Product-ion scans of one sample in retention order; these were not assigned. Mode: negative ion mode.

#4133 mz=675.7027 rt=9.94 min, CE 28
mzs = [91.0571, 92.8571, 300.9561, 448.2313, 675.7039]
intensities = [3, 4, 18, 4, 100]

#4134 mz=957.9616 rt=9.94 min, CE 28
mzs = [113.0339, 203.2099, 217.2097, 217.2302, 300.9566, 521.1381, 939.9467, 957.9600]
intensities = [2, 2, 2, 2, 3, 2, 6, 100]

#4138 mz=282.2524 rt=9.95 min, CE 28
mzs = [56.7838, 71.8251, 105.5998, 121.3247, 282.2525]
intensities = [2, 2, 2, 2, 100]

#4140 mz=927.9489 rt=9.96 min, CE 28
mzs = [103.1064, 176.1119, 195.8036, 281.2482, 300.9767, 927.9495]
intensities = [3, 2, 2, 3, 7, 100]

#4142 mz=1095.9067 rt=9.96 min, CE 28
mzs = [78.9587, 168.0433, 255.2332, 281.2490, 283.2642, 751.6106, 753.6283, 754.6304, 779.6435, 780.6387, 1035.8846, 1036.8893, 1095.8916]
intensities = [53, 49, 42, 29, 10, 11, 24, 4, 48, 6, 100, 23, 20]

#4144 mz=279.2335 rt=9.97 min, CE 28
mzs = [216.2133, 279.2334]
intensities = [1, 100]

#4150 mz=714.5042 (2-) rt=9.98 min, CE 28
mzs = [100.0972, 106.0496, 138.8708, 146.3155, 146.5934, 152.9964, 155.0567, 217.2167, 255.2333, 264.3033, 279.2333, 281.2497, 283.2644, 300.9705, 302.5856, 307.2648, 549.7339, 714.5060]
intensities = [8, 8, 8, 7, 8, 17, 8, 9, 86, 8, 93, 60, 11, 11, 9, 23, 8, 100]

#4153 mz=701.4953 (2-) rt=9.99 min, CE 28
mzs = [134.7137, 151.3114, 152.9962, 217.4901, 217.5107, 255.2329, 256.7985, 281.2492, 282.2502, 330.1451, 391.2271, 673.2032, 701.4940]
intensities = [10, 9, 25, 13, 17, 87, 12, 100, 19, 11, 13, 12, 47]

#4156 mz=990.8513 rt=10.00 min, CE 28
mzs = [283.2426, 300.9709, 327.1908, 327.2338, 328.2370]
intensities = [11, 17, 6, 100, 7]

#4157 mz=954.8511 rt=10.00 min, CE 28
mzs = [215.7891, 279.2334, 279.2680, 280.2350, 281.2486, 300.9777]
intensities = [4, 100, 6, 5, 29, 5]

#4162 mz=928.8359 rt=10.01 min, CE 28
mzs = [92.1162, 253.2174, 255.2333, 279.2335, 280.2378, 281.2489, 300.9400, 300.9813, 389.2929, 900.0391]
intensities = [4, 36, 86, 100, 6, 56, 8, 13, 4, 5]

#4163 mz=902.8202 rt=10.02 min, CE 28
mzs = [227.2020, 253.2184, 255.2335, 256.2361, 281.2476, 300.9539]
intensities = [5, 25, 100, 5, 15, 14]

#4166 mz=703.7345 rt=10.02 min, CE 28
mzs = [80.9912, 217.2114, 236.0606, 460.0031, 610.4119, 703.7355]
intensities = [2, 2, 2, 2, 2, 100]

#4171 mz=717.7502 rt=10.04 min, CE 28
mzs = [56.9104, 120.8987, 217.1396, 717.7502]
intensities = [3, 3, 7, 100]

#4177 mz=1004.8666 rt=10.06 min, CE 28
mzs = [283.2433, 300.9469, 300.9872, 327.2338, 328.2356, 331.3729]
intensities = [13, 10, 6, 100, 5, 4]

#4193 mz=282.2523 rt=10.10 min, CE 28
mzs = [77.0079, 175.2022, 239.2021, 282.2526]
intensities = [2, 2, 4, 100]

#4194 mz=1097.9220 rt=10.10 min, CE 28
mzs = [78.9587, 168.0434, 255.2334, 283.2645, 284.2677, 300.9490, 753.6285, 754.6280, 781.6595, 1037.9005, 1038.8995, 1097.9170]
intensities = [50, 51, 22, 55, 5, 6, 56, 8, 21, 100, 18, 11]

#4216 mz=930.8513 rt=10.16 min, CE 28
mzs = [253.2177, 255.2332, 256.2374, 281.2491, 282.2521, 283.2646, 300.9772, 363.2925]
intensities = [13, 100, 7, 91, 5, 7, 12, 4]

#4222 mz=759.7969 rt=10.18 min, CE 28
mzs = [107.0134, 137.0541, 217.2227, 304.9826, 685.4189, 759.7958]
intensities = [9, 9, 17, 10, 12, 100]

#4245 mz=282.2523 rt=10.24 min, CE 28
mzs = [239.2026, 265.1815, 282.2525]
intensities = [5, 3, 100]

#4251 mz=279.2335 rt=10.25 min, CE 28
mzs = [216.2125, 279.2334]
intensities = [1, 100]

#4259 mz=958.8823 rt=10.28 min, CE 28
mzs = [91.1113, 117.1212, 202.8375, 281.2489, 283.2646, 300.9632, 309.2816]
intensities = [8, 8, 8, 100, 62, 35, 10]

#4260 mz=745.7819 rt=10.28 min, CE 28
mzs = [86.9453, 108.8600, 215.9431, 279.2334, 300.9665, 617.3584, 690.0826, 745.7828]
intensities = [5, 4, 6, 5, 5, 5, 5, 100]

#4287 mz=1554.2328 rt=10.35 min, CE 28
mzs = [122.9858, 126.6458, 138.9805, 172.8032, 172.8174, 217.0211, 234.1049, 241.0130, 276.1132, 396.1545, 450.8835, 765.9214, 886.1575, 940.7603, 1393.1842, 1435.1956, 1537.2130, 1554.2357]
intensities = [16, 12, 17, 20, 13, 27, 22, 93, 24, 15, 12, 12, 12, 12, 98, 100, 41, 52]

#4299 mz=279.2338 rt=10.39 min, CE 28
mzs = [69.8068, 279.2334]
intensities = [1, 100]

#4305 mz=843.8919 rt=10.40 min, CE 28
mzs = [151.0196, 217.2297, 416.9718, 783.6308, 843.8940]
intensities = [7, 12, 7, 11, 100]

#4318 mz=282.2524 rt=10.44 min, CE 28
mzs = [207.0307, 239.2012, 248.0488, 282.2526]
intensities = [2, 3, 2, 100]

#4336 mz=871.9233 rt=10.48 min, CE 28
mzs = [75.0442, 112.9861, 300.9597, 604.9146, 871.9240]
intensities = [3, 11, 8, 3, 100]

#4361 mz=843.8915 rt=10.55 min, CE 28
mzs = [175.9881, 217.2346, 283.2650, 303.2375, 419.3607, 558.1293, 610.1534, 794.5801, 843.8891]
intensities = [8, 7, 9, 8, 7, 7, 7, 8, 100]

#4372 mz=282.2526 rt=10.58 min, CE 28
mzs = [53.0116, 53.0790, 104.9003, 239.2033, 282.2525]
intensities = [1, 2, 2, 5, 100]

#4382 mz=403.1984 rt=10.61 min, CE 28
mzs = [59.0142, 68.9948, 87.0090, 97.0658, 112.9858, 261.7299, 284.9406, 300.9462, 300.9885, 403.2009]
intensities = [30, 50, 51, 33, 75, 30, 40, 100, 68, 47]

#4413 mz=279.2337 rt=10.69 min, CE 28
mzs = [216.8654, 279.2334]
intensities = [1, 100]

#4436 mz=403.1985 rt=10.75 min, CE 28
mzs = [68.9950, 87.0090, 112.9860, 120.9056, 272.0449, 300.9556, 311.9983, 403.1990]
intensities = [32, 47, 89, 25, 28, 100, 24, 56]

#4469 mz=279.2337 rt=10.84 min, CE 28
mzs = [216.8795, 279.2334]
intensities = [1, 100]

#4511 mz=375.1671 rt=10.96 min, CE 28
mzs = [57.0344, 59.0140, 87.0088, 106.0213, 112.9858, 152.8461, 300.9686, 329.1613, 375.1634]
intensities = [40, 40, 100, 36, 44, 33, 35, 75, 79]

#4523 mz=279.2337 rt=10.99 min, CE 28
mzs = [69.8068, 279.2333]
intensities = [1, 100]

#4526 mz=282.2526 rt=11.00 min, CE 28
mzs = [71.0583, 136.8349, 183.0452, 239.2011, 282.2526]
intensities = [2, 2, 2, 4, 100]

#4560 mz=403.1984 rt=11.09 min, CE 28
mzs = [57.0349, 86.9464, 87.0089, 97.0659, 112.9861, 113.0610, 300.9522, 403.1966]
intensities = [42, 29, 77, 45, 100, 34, 39, 84]

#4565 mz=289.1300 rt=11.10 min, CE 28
mzs = [57.0347, 59.0142, 87.0088, 97.0297, 97.0661, 99.0458, 101.0251, 113.0613, 170.9450, 185.0824, 289.1269]
intensities = [51, 36, 83, 30, 49, 23, 22, 33, 15, 25, 100]

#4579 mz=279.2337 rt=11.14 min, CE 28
mzs = [261.2231, 279.2333]
intensities = [1, 100]

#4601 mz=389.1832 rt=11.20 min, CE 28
mzs = [87.0086, 97.0665, 112.9855, 140.1464, 217.2440, 220.9318]
intensities = [43, 37, 100, 30, 59, 28]

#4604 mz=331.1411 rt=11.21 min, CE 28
mzs = [57.0347, 59.0141, 87.0088, 95.0504, 97.0661, 99.0456, 112.9860, 240.0475, 300.9662, 331.1406]
intensities = [48, 100, 61, 34, 56, 53, 71, 40, 52, 74]

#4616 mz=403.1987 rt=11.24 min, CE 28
mzs = [87.0089, 95.0501, 112.9859, 199.0624, 300.9777, 403.1994]
intensities = [39, 33, 100, 26, 33, 62]

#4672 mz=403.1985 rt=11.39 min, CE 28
mzs = [68.9948, 87.0085, 97.0667, 112.9862, 155.8023, 403.1992]
intensities = [37, 50, 36, 100, 27, 98]

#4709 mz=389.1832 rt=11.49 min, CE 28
mzs = [57.0349, 59.0141, 64.0302, 68.9948, 87.0090, 112.9863, 133.9178, 343.1415]
intensities = [69, 57, 31, 45, 53, 100, 34, 41]

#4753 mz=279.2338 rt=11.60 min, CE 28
mzs = [279.1631, 279.2334]
intensities = [1, 100]

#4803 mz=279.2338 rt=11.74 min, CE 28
mzs = [59.0137, 279.2334]
intensities = [1, 100]

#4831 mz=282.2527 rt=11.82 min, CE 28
mzs = [122.9762, 214.8350, 239.2030, 265.1813, 282.2525]
intensities = [2, 5, 10, 2, 100]

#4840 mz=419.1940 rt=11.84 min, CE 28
mzs = [57.0350, 59.0140, 61.9883, 70.9494, 87.0085, 97.0658, 99.0453, 112.9858, 215.8573, 215.8775, 300.9764, 336.2653]
intensities = [58, 74, 64, 51, 100, 88, 70, 81, 89, 81, 88, 55]

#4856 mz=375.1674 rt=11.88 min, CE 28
mzs = [57.0347, 59.0140, 61.9882, 83.9066, 87.0089, 94.1255, 99.0449, 112.9859, 277.9528, 300.9603, 329.1610, 375.1623]
intensities = [36, 35, 41, 28, 100, 28, 29, 40, 31, 37, 83, 40]

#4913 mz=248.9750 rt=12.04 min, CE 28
mzs = [96.9605, 112.9860, 151.0073, 154.9742, 217.2398, 230.9637, 248.9752]
intensities = [15, 52, 100, 29, 6, 9, 71]

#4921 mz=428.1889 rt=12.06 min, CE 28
mzs = [68.9951, 84.9147, 90.0047, 110.1411, 112.9860, 188.9100, 217.2458, 218.0880, 234.1594, 300.9709, 351.0081]
intensities = [37, 7, 7, 7, 100, 8, 14, 8, 8, 9, 8]

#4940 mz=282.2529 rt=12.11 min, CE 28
mzs = [57.0348, 61.9881, 83.0500, 99.0453, 214.7778, 214.7990, 215.0943, 239.2020, 241.2578, 242.1167, 282.2524]
intensities = [2, 3, 3, 3, 6, 2, 2, 5, 2, 2, 100]

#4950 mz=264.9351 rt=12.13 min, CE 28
mzs = [50.9466, 96.9598, 112.9860, 161.1845, 207.0880, 215.1547, 215.1762]
intensities = [5, 7, 100, 5, 8, 7, 12]

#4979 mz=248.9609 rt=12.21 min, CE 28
mzs = [112.9860, 151.0073]
intensities = [100, 4]

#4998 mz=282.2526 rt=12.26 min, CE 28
mzs = [50.9927, 57.0346, 57.9905, 59.0141, 91.9026, 99.0456, 127.0411, 239.1650, 282.2525]
intensities = [2, 3, 2, 2, 2, 3, 2, 2, 100]

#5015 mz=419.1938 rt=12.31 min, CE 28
mzs = [57.0348, 61.9879, 71.0132, 73.0289, 87.0087, 97.0660, 99.0454, 112.9862, 213.9485, 213.9698, 275.8504, 300.9517, 315.0530, 373.1844, 419.1899]
intensities = [58, 33, 28, 43, 93, 100, 63, 65, 89, 36, 31, 42, 30, 56, 53]

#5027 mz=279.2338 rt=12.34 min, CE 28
mzs = [112.9860, 279.2333]
intensities = [1, 100]

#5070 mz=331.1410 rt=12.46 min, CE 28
mzs = [57.0347, 59.0140, 68.9948, 87.0086, 97.0654, 99.0451, 111.0440, 112.9859, 113.0613, 176.9682, 195.0508, 218.0073, 256.1151, 256.1491, 267.1221, 285.1348, 331.1382]
intensities = [51, 74, 33, 100, 30, 33, 30, 65, 32, 32, 38, 51, 35, 26, 43, 43, 89]

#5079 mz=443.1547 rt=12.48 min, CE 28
mzs = [68.9948, 69.0508, 112.9860, 149.1619, 211.0659, 300.9609, 398.9084, 424.3894]
intensities = [32, 9, 100, 8, 8, 14, 9, 9]

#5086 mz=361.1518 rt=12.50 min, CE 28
mzs = [57.0348, 59.0142, 61.9881, 87.0090, 99.0455, 112.9861, 219.9342, 254.8737, 361.1472]
intensities = [75, 33, 45, 69, 100, 65, 38, 37, 56]

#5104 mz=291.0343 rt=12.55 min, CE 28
mzs = [68.9949, 112.9859, 217.2597]
intensities = [28, 100, 5]

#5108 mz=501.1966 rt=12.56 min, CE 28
mzs = [59.0138, 59.0790, 61.9881, 68.9949, 100.9894, 112.9860, 213.2448, 213.2629, 278.0554, 300.9682]
intensities = [7, 6, 14, 42, 8, 100, 9, 43, 8, 21]

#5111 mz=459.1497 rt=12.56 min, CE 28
mzs = [68.9949, 112.9860, 214.8810, 300.9482]
intensities = [30, 100, 16, 10]

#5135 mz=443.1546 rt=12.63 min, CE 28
mzs = [57.0720, 68.9949, 112.9860, 213.1309, 297.6819, 300.9499, 300.9829]
intensities = [8, 41, 100, 8, 9, 11, 11]

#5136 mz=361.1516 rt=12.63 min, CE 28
mzs = [52.0691, 68.8839, 85.0301, 87.0089, 99.0456, 112.9860, 154.8719, 300.9456, 300.9850, 361.1504]
intensities = [40, 42, 48, 59, 65, 56, 44, 97, 100, 57]

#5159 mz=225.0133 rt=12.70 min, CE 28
mzs = [68.9949, 112.9860, 137.0974, 181.1227, 213.1670, 213.1919]
intensities = [29, 100, 4, 4, 5, 6]

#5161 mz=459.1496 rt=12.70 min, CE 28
mzs = [68.9948, 87.0090, 94.1227, 112.9860, 157.0236, 297.7426, 300.9591, 400.1699, 415.9169, 457.3314]
intensities = [27, 15, 7, 100, 8, 7, 16, 9, 9, 9]

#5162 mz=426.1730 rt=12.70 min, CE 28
mzs = [53.0010, 99.9261, 100.9341, 112.9859, 115.9207, 116.9288, 144.9235, 300.9667, 381.1711, 382.1790]
intensities = [22, 100, 53, 62, 56, 24, 40, 26, 63, 34]

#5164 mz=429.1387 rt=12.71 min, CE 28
mzs = [60.9207, 66.9189, 68.0100, 68.9948, 87.0087, 94.1320, 112.9860, 217.2671]
intensities = [9, 10, 9, 34, 19, 11, 100, 15]

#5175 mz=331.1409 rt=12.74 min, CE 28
mzs = [57.0347, 59.0142, 84.0063, 87.0088, 112.9859, 159.1192, 176.9574, 194.1032, 213.9579, 300.9699, 331.1400]
intensities = [32, 39, 26, 52, 95, 30, 31, 29, 100, 64, 88]

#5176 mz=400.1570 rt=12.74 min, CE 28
mzs = [54.9779, 61.9880, 68.9948, 93.0151, 99.9260, 100.9336, 112.9858, 115.9209, 144.9235, 214.8636, 300.9501, 355.1577]
intensities = [21, 21, 27, 19, 64, 62, 100, 30, 39, 66, 22, 57]

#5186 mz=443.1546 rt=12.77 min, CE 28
mzs = [68.9948, 87.0087, 112.9858, 215.8326]
intensities = [46, 10, 100, 15]

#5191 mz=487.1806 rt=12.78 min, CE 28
mzs = [68.9948, 87.0445, 111.1428, 112.9859, 300.9711, 406.4662]
intensities = [30, 7, 7, 100, 11, 9]

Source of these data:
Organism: Mus musculus
MS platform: Thermo Q Exactive HF hybrid Orbitrap
Preparation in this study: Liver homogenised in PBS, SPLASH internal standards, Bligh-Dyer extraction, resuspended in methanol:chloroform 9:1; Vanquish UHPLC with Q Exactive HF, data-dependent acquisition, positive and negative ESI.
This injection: medium: standard chow diet; material: liver
Study: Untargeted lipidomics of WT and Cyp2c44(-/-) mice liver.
